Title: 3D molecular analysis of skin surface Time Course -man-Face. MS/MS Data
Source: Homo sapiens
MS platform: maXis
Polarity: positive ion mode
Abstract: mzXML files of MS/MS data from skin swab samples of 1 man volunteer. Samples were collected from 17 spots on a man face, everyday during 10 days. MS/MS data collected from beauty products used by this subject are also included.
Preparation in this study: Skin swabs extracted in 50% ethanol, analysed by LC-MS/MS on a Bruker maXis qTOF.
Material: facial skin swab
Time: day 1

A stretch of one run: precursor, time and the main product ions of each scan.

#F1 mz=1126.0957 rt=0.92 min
1066.2598 = 27, 943.9569 = 31, 929.9816 = 36, 921.9911 = 28, 880.9611 = 21, 817.3045 = 29, 712.9211 = 21, 677.9737 = 37, 561.3730 = 29, 551.5654 = 31, 315.0879 = 32, 277.8775 = 4, 242.2047 = 33, 206.0929 = 32, 205.1283 = 40, 205.0962 = 29, 188.0690 = 100, 173.8880 = 43, 167.0773 = 34.

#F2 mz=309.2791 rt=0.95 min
307.2275 = 77, 307.1159 = 53, 298.1384 = 33, 296.1931 = 50, 294.2951 = 45, 294.0869 = 50, 290.8907 = 59, 286.9226 = 52, 268.9675 = 52, 250.9488 = 67, 249.1644 = 50, 249.1172 = 81, 245.2248 = 55, 227.2141 = 53, 220.0652 = 53, 182.0838 = 100, 102.8553 = 61.

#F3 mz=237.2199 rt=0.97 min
235.0720 = 61, 219.1243 = 100, 217.0845 = 80, 203.1861 = 96, 203.1208 = 55, 177.9426 = 80, 166.0873 = 84, 136.0770 = 63, 113.9639 = 82.

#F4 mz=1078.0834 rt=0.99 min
1032.9374 = 30, 981.7563 = 39, 945.0330 = 9, 944.0118 = 15, 930.8492 = 7, 930.3635 = 28, 920.7121 = 22, 917.0199 = 16, 888.5085 = 29, 867.7898 = 21, 857.6707 = 24, 819.4734 = 15, 807.4564 = 29, 780.5884 = 33, 672.9353 = 29, 655.0221 = 21, 609.3025 = 19, 599.1852 = 31, 571.7901 = 15, 549.3471 = 12, 521.1377 = 11, 312.3029 = 20, 157.0811 = 100, 135.0319 = 35.

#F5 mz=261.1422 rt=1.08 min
259.1811 = 67, 244.1215 = 100, 243.1435 = 54, 243.0293 = 32, 241.0724 = 34, 219.0654 = 5, 203.1378 = 35, 198.1368 = 33, 178.9050 = 30, 170.1163 = 63, 160.9147 = 42, 132.0993 = 44, 115.0519 = 41.

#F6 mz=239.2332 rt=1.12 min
223.1998 = 66, 221.1529 = 49, 221.0286 = 30, 219.0476 = 83, 201.1795 = 58, 200.9791 = 54, 199.0959 = 29, 196.9255 = 80, 196.1052 = 100, 191.1150 = 66, 173.0151 = 44, 172.0713 = 51, 163.1491 = 64, 159.9768 = 73, 143.9920 = 58, 135.1152 = 71, 127.0676 = 64, 120.0791 = 73, 107.0882 = 85, 103.0147 = 69.

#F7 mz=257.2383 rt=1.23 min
255.1312 = 57, 237.2192 = 57, 231.9306 = 38, 229.2258 = 61, 219.2129 = 47, 215.1974 = 100, 214.9201 = 57, 197.0207 = 43, 195.1673 = 41, 195.1340 = 18, 184.1932 = 17, 184.0663 = 79, 163.1467 = 51, 163.0374 = 39, 149.1362 = 42, 148.0203 = 68, 142.9361 = 53, 139.1121 = 50, 101.0107 = 54.

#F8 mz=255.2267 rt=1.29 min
237.2681 = 86, 236.0372 = 76, 234.0082 = 100, 229.2171 = 78, 222.0418 = 92, 221.9736 = 37, 219.2078 = 90, 217.2077 = 75, 213.0741 = 73, 209.1931 = 100, 203.9925 = 73, 197.0233 = 63, 181.1615 = 90, 179.1047 = 69, 175.1079 = 61, 173.1487 = 86, 163.1480 = 78, 155.0884 = 92, 153.1587 = 98, 142.9384 = 84, 137.1564 = 75.

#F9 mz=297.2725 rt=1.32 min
295.1630 = 28, 295.1254 = 42, 279.0549 = 45, 261.0718 = 20, 257.2480 = 100, 256.9654 = 42, 256.2640 = 41, 239.2465 = 29, 237.2098 = 35, 177.0040 = 35, 166.0857 = 36, 165.0793 = 34, 145.9499 = 38, 109.0996 = 26, 107.0821 = 34.

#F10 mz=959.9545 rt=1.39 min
959.9603 = 100, 940.9750 = 18, 922.0535 = 9, 897.0721 = 5, 845.8853 = 15, 814.2290 = 17, 814.1892 = 28, 783.7390 = 17, 778.6824 = 7, 737.3105 = 23, 726.4987 = 21, 548.3680 = 17, 508.8125 = 21, 489.9247 = 29.

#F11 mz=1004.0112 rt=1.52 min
946.4106 = 7, 945.9681 = 23, 944.9835 = 43, 944.0793 = 30, 944.0112 = 69, 943.9645 = 100, 889.4704 = 14, 842.0927 = 34, 789.8746 = 48, 736.8191 = 34, 717.7599 = 38, 684.9409 = 37, 663.8232 = 34, 624.2993 = 25, 591.6000 = 51, 526.9013 = 30, 422.9042 = 21, 321.1544 = 11, 309.0197 = 23, 284.2622 = 5, 249.0513 = 35.

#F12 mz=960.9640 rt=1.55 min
959.0105 = 91, 958.0123 = 59, 957.9568 = 28, 956.9962 = 76, 935.1482 = 41, 927.8893 = 91, 895.9048 = 74, 883.2255 = 100, 861.4001 = 48, 845.5502 = 43, 817.2878 = 54, 795.7872 = 70, 766.5237 = 43, 713.0172 = 54, 670.5683 = 35, 609.0231 = 65, 555.7382 = 83, 516.0891 = 22, 449.2639 = 70, 315.7561 = 13.

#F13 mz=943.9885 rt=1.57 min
943.9974 = 100, 942.4109 = 11, 942.1971 = 6, 936.6033 = 10, 919.5478 = 9, 843.6010 = 19, 835.3665 = 9, 813.4971 = 4, 812.9977 = 17, 798.8893 = 8, 793.2571 = 14, 790.9101 = 10, 790.0987 = 15, 758.4230 = 14, 755.1434 = 15, 734.8002 = 9, 716.9446 = 15, 714.0379 = 17, 707.0403 = 24, 703.2141 = 11, 703.0240 = 14, 693.8195 = 6, 693.7775 = 17, 671.5066 = 12, 670.0530 = 13, 662.8547 = 16, 643.4049 = 12, 638.9700 = 4, 638.9247 = 14, 625.3691 = 14, 620.8283 = 10, 603.1923 = 11, 577.0855 = 7, 486.9209 = 8, 456.7745 = 19, 376.9990 = 15.

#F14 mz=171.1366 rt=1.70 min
151.9223 = 31, 150.0125 = 88, 140.9703 = 61, 139.9820 = 100, 131.9256 = 86, 130.9285 = 55, 128.0162 = 73, 125.9730 = 94.

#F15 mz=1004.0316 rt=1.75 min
945.9639 = 27, 945.6885 = 22, 945.0108 = 39, 943.9872 = 100, 788.0021 = 28, 784.2188 = 24, 697.1628 = 22, 677.9584 = 20, 671.9811 = 18, 561.0903 = 24, 540.9413 = 21, 432.9955 = 20, 387.9321 = 17, 233.9200 = 3.

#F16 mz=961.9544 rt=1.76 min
960.0643 = 19, 959.9606 = 100, 957.9749 = 24, 921.9752 = 27, 888.0403 = 27, 876.8308 = 34, 821.9940 = 11, 788.3651 = 47, 704.3594 = 20, 667.8289 = 27, 619.0045 = 15, 570.6393 = 39, 537.9734 = 42, 115.0343 = 30.

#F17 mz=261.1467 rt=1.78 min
261.1428 = 100, 259.1713 = 30, 253.9591 = 36, 244.9380 = 15, 244.1228 = 57, 243.8303 = 11, 243.1285 = 33, 205.1310 = 36, 197.8482 = 19, 184.8662 = 7, 176.9748 = 36, 174.9840 = 21, 174.0428 = 32, 162.9102 = 27, 162.0099 = 35, 159.0994 = 22, 143.9984 = 20, 133.1077 = 20, 132.1033 = 42, 130.0530 = 29.

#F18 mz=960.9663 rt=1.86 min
960.9583 = 55, 957.9940 = 58, 923.0337 = 35, 919.9343 = 100, 884.7346 = 56, 862.5748 = 38, 835.9420 = 51, 810.5369 = 95, 808.1475 = 53, 714.9318 = 60, 661.2111 = 40, 652.4531 = 65, 608.9937 = 55, 534.9453 = 56, 475.3958 = 35, 389.9222 = 27, 384.9861 = 49, 315.9118 = 98.

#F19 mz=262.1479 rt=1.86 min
260.1434 = 83, 244.1167 = 85, 227.0373 = 87, 219.9590 = 81, 203.0642 = 65, 203.0330 = 100, 198.1061 = 60, 176.0337 = 27, 168.9736 = 62, 162.1137 = 92, 144.0005 = 65, 133.1055 = 60, 132.0925 = 90.

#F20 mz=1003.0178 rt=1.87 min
970.8624 = 27, 944.9729 = 19, 944.5997 = 5, 944.4652 = 30, 943.9970 = 100, 923.0095 = 11, 911.9233 = 18, 875.5590 = 17, 861.0849 = 13, 860.9389 = 16, 860.8805 = 9, 857.3453 = 10, 843.4336 = 15, 797.5513 = 32, 795.8660 = 14, 786.2993 = 13, 728.5286 = 19, 707.0776 = 17, 705.0732 = 14, 471.7706 = 33, 452.8485 = 49, 154.0888 = 43.

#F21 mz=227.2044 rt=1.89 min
225.1041 = 70, 225.0623 = 25, 211.1032 = 44, 195.1339 = 11, 191.1372 = 46, 187.1410 = 40, 183.9826 = 37, 183.1122 = 44, 182.9851 = 35, 180.9500 = 50, 169.0822 = 29, 166.1782 = 24, 163.9408 = 32, 159.1373 = 48, 135.1199 = 48, 118.0898 = 42, 116.0713 = 100.

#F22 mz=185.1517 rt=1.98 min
183.0982 = 12, 170.0541 = 58, 167.1057 = 34, 160.9728 = 46, 159.9769 = 26, 143.9969 = 49, 142.9623 = 37, 141.9579 = 60, 127.8564 = 19, 125.9864 = 100, 114.9511 = 55, 97.9680 = 56, 97.0458 = 48.

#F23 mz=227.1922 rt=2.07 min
227.1962 = 38, 225.1339 = 51, 225.1011 = 38, 208.0175 = 24, 187.9505 = 43, 183.9636 = 42, 183.1088 = 100, 153.1242 = 42, 139.1496 = 46, 135.1153 = 58, 118.0833 = 52, 116.9075 = 44, 116.0719 = 40, 103.0774 = 40, 91.1218 = 34.

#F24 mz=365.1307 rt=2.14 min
365.1333 = 100, 363.2191 = 20, 357.2169 = 33, 342.1337 = 35, 316.0176 = 41, 284.1346 = 27, 167.0309 = 42, 80.0381 = 28.

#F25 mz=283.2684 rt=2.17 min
283.2664 = 80, 265.1848 = 100, 265.1427 = 100, 265.1038 = 73, 261.2358 = 94, 243.2300 = 88, 219.2216 = 16, 209.9480 = 24, 201.1232 = 88, 197.9016 = 59, 179.0994 = 90, 135.9772 = 22, 127.1013 = 55, 125.1055 = 96, 121.1043 = 90.

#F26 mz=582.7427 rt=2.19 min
582.7469 = 100, 580.0296 = 71, 578.8989 = 61, 558.0819 = 81, 545.0969 = 47, 543.4764 = 25, 538.3015 = 16, 535.0234 = 48, 531.0945 = 39, 528.2455 = 19, 521.0474 = 13, 504.9683 = 65, 488.9476 = 91, 484.1142 = 65, 476.8158 = 16, 455.7967 = 23, 446.0930 = 39, 424.9204 = 40, 423.0230 = 18, 415.3684 = 6, 380.1705 = 48, 356.9426 = 35, 353.1924 = 44, 336.1269 = 35, 282.0853 = 60, 267.0680 = 53, 260.8468 = 48, 239.1142 = 48, 238.0413 = 39, 195.0894 = 22, 172.9053 = 13, 156.8881 = 51, 149.8614 = 26.

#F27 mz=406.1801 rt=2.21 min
398.4451 = 81, 397.6787 = 73, 389.1716 = 19, 388.6692 = 86, 388.1712 = 95, 379.6505 = 73, 349.1716 = 78, 336.1595 = 61, 323.0332 = 68, 320.0995 = 86, 306.1122 = 98, 301.1313 = 100, 298.1555 = 85, 267.1101 = 56, 230.0701 = 59, 212.0961 = 68, 211.1128 = 85, 183.1196 = 44, 168.0666 = 64, 139.0932 = 73.

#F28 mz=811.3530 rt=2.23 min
811.3493 = 100, 809.6133 = 25, 802.3189 = 27, 793.8177 = 21, 770.7780 = 18, 765.2128 = 18, 747.6910 = 10, 734.1476 = 17, 615.6471 = 27, 611.1418 = 21, 596.2226 = 20, 582.1118 = 20, 537.2354 = 21, 518.0895 = 25, 510.2640 = 25, 508.2609 = 21, 501.1160 = 16, 471.1439 = 22, 456.8085 = 14, 394.1702 = 30, 378.1476 = 31, 378.1205 = 22, 344.1433 = 15, 299.1497 = 20, 289.1521 = 14, 270.1505 = 19, 267.1103 = 24, 241.0910 = 18, 239.1128 = 24, 200.0408 = 17, 193.1152 = 25, 171.0704 = 23, 143.0892 = 26, 136.0701 = 23, 129.1204 = 10, 110.0704 = 54.

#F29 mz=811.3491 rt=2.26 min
811.3600 = 63, 811.3431 = 100, 809.0586 = 15, 808.3624 = 13, 808.2946 = 17, 807.3781 = 38, 692.2321 = 23, 691.5829 = 21, 649.2643 = 28, 627.7905 = 44, 613.0475 = 14, 584.2363 = 17, 566.9941 = 28, 522.4522 = 9, 521.7018 = 17, 521.2747 = 9, 519.0867 = 9, 518.2164 = 24, 510.2416 = 20, 508.2487 = 22, 452.2472 = 20, 421.2566 = 20, 381.1958 = 25, 339.7527 = 22, 307.0393 = 18, 298.1523 = 25, 268.1099 = 21, 264.1165 = 18, 241.0725 = 24, 239.1170 = 27, 222.0894 = 35, 221.1058 = 30, 195.0950 = 22, 192.0656 = 32, 183.1089 = 21, 110.0664 = 30.

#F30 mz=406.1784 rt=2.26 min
404.1667 = 36, 397.1870 = 52, 388.1714 = 40, 382.1328 = 28, 380.6636 = 35, 379.1623 = 39, 376.2304 = 37, 368.2665 = 30, 363.2991 = 29, 345.0670 = 41, 333.1379 = 40, 326.1674 = 29, 312.0747 = 21, 303.1736 = 42, 301.1356 = 100, 298.1354 = 45, 271.1426 = 32, 258.1186 = 57, 253.1260 = 24, 245.1376 = 36, 243.1164 = 35, 240.1155 = 30, 238.9266 = 32, 219.1333 = 30, 211.1090 = 92, 189.0600 = 46, 183.1467 = 44, 148.0784 = 39, 144.0805 = 37, 117.0518 = 21, 110.0685 = 50.

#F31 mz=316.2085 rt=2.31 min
316.2098 = 100, 300.0936 = 37, 293.0775 = 35, 285.0849 = 49, 283.8899 = 51, 276.7689 = 19, 273.0466 = 55, 260.2460 = 30, 256.2736 = 54, 252.1041 = 57, 244.1383 = 22, 243.0356 = 19, 242.7409 = 15, 242.3039 = 26, 236.0556 = 59, 229.1623 = 26, 216.1237 = 37, 210.0807 = 12, 205.0941 = 49, 201.1288 = 33, 195.0643 = 38, 167.9118 = 46, 164.9208 = 52, 134.0993 = 62, 121.0933 = 24, 91.0477 = 42, 85.9895 = 5.

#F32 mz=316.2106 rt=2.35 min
316.2132 = 100, 299.9487 = 41, 299.1599 = 27, 299.1220 = 42, 295.9978 = 43, 279.1346 = 46, 278.8986 = 34, 277.2126 = 28, 219.1361 = 33, 213.1321 = 43, 210.0806 = 50, 199.1859 = 34, 199.1494 = 56, 197.1295 = 46, 174.1321 = 31, 169.1054 = 27, 169.0743 = 31, 130.0622 = 52, 119.0520 = 53.

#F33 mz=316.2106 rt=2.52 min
316.2113 = 100, 306.1191 = 18, 301.2289 = 14, 295.8575 = 14, 283.1960 = 14, 281.0999 = 9, 273.0498 = 14, 270.1176 = 10, 268.0999 = 11, 267.9826 = 16, 255.1659 = 13, 253.0086 = 12, 233.0957 = 14, 229.1140 = 14, 227.1038 = 13, 217.0756 = 14, 210.0922 = 10, 203.1463 = 14, 198.0835 = 11, 197.0765 = 27, 194.0593 = 11, 184.0742 = 8, 165.0229 = 9, 159.1095 = 18, 150.0660 = 17, 132.0833 = 11, 116.0655 = 14, 115.0364 = 9.

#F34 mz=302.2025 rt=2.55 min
287.1553 = 30, 285.2731 = 23, 285.1252 = 29, 274.1428 = 17, 271.0998 = 27, 268.0706 = 34, 259.0657 = 39, 245.9109 = 21, 242.0746 = 47, 241.0600 = 23, 231.1702 = 29, 224.0720 = 6, 223.1672 = 9, 223.0543 = 27, 221.1145 = 44, 220.1272 = 32, 207.1457 = 35, 206.0329 = 27, 205.0899 = 21, 195.1032 = 43, 186.1322 = 30, 171.1120 = 100, 159.0920 = 37, 157.0851 = 43, 143.1179 = 30, 137.0619 = 35, 132.0787 = 27, 132.0627 = 22, 89.9590 = 12.

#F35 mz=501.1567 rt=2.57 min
501.1591 = 100, 499.2418 = 9, 498.7039 = 15, 498.2284 = 30, 496.4840 = 32, 494.7472 = 19, 494.5436 = 6, 490.3610 = 7, 480.7349 = 21, 477.6807 = 20, 450.3696 = 22, 441.5143 = 28, 401.2906 = 15, 393.4432 = 21, 383.2499 = 20, 323.1441 = 15, 323.1047 = 19, 311.0522 = 18, 301.1011 = 16, 281.1200 = 21, 281.0766 = 19, 277.3419 = 8, 276.0276 = 9, 275.9417 = 9, 274.0872 = 19, 259.0913 = 16, 244.0885 = 17, 224.0333 = 4, 211.1985 = 28, 197.1295 = 14, 186.9912 = 24, 185.0774 = 28, 172.0688 = 18, 146.9760 = 19, 139.1049 = 30.

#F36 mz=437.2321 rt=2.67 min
435.4759 = 26, 435.2517 = 19, 435.2185 = 75, 434.3262 = 38, 433.2236 = 59, 432.6894 = 60, 429.7261 = 87, 429.6766 = 75, 429.5157 = 100, 420.1546 = 34, 387.1919 = 79, 379.2206 = 42, 359.1950 = 83, 286.7409 = 85, 283.1562 = 19, 277.2528 = 25, 277.1534 = 92, 272.1235 = 72, 261.1685 = 60, 251.1225 = 55, 234.8404 = 17, 225.0684 = 59, 215.1361 = 62, 204.0667 = 77, 197.0739 = 64, 172.0559 = 62, 144.9323 = 11, 133.0597 = 47, 121.0409 = 100.

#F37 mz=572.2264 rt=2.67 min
572.2267 = 100, 570.6637 = 68, 570.3024 = 36, 569.8082 = 31, 569.7655 = 36, 569.6135 = 41, 569.3000 = 39, 563.9418 = 43, 560.1907 = 53, 552.2534 = 44, 550.4074 = 62, 532.1136 = 38, 517.0258 = 35, 504.2399 = 32, 495.8640 = 45, 477.7509 = 42, 472.9258 = 44, 455.9245 = 40, 454.1753 = 52, 448.7245 = 45, 431.1714 = 27, 426.2469 = 36, 414.1426 = 28, 393.1438 = 32, 345.1670 = 46, 343.1252 = 55, 328.2268 = 39, 328.1727 = 42, 295.1804 = 31, 285.1222 = 25, 279.0984 = 36, 263.1278 = 36, 252.9805 = 37, 198.1174 = 55, 136.0609 = 43, 127.0381 = 43.

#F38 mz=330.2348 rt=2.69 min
330.2357 = 45, 321.2939 = 34, 318.7162 = 6, 314.1316 = 30, 310.3089 = 35, 305.1244 = 32, 305.0444 = 22, 295.1838 = 29, 295.1154 = 33, 289.8363 = 9, 285.1894 = 25, 279.1550 = 29, 267.1701 = 25, 251.0973 = 34, 234.9746 = 34, 233.0748 = 22, 231.1696 = 65, 231.1160 = 37, 231.0767 = 37, 230.1488 = 30, 211.0744 = 20, 201.1234 = 36, 200.1423 = 36, 199.1441 = 100, 197.1381 = 38, 193.0655 = 36, 185.1616 = 35, 173.1339 = 35, 172.1343 = 37, 171.1499 = 50, 165.0948 = 44, 149.0610 = 29, 143.1052 = 43.

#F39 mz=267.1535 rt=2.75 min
267.1556 = 100, 265.1423 = 20, 265.0997 = 21, 265.0714 = 12, 257.9650 = 17, 250.0039 = 18, 249.1199 = 14, 247.1015 = 23, 245.0316 = 20, 221.0732 = 23, 217.9416 = 18, 208.0376 = 9, 184.1310 = 14, 161.0561 = 13, 157.0676 = 17, 150.0490 = 16, 135.0551 = 17, 130.1054 = 19, 121.0999 = 20, 117.0690 = 14.

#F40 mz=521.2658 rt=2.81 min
519.0186 = 30, 518.6604 = 44, 518.4066 = 45, 507.5701 = 33, 504.3245 = 33, 499.2198 = 35, 498.4930 = 100, 450.1544 = 35, 447.2160 = 32, 442.6736 = 49, 442.1545 = 35, 440.3192 = 30, 438.9129 = 31, 437.1052 = 21, 435.1351 = 38, 427.2704 = 31, 399.1845 = 32, 364.1872 = 23, 310.1789 = 31, 309.1157 = 38, 307.3427 = 44, 289.1047 = 38, 279.1780 = 38, 276.1534 = 31, 267.1541 = 32, 262.2502 = 35, 259.9049 = 46, 258.1441 = 36, 253.1386 = 24, 238.0720 = 31, 222.0627 = 38, 198.8968 = 35, 185.0477 = 31, 155.0191 = 41, 120.9948 = 34, 120.0771 = 40.
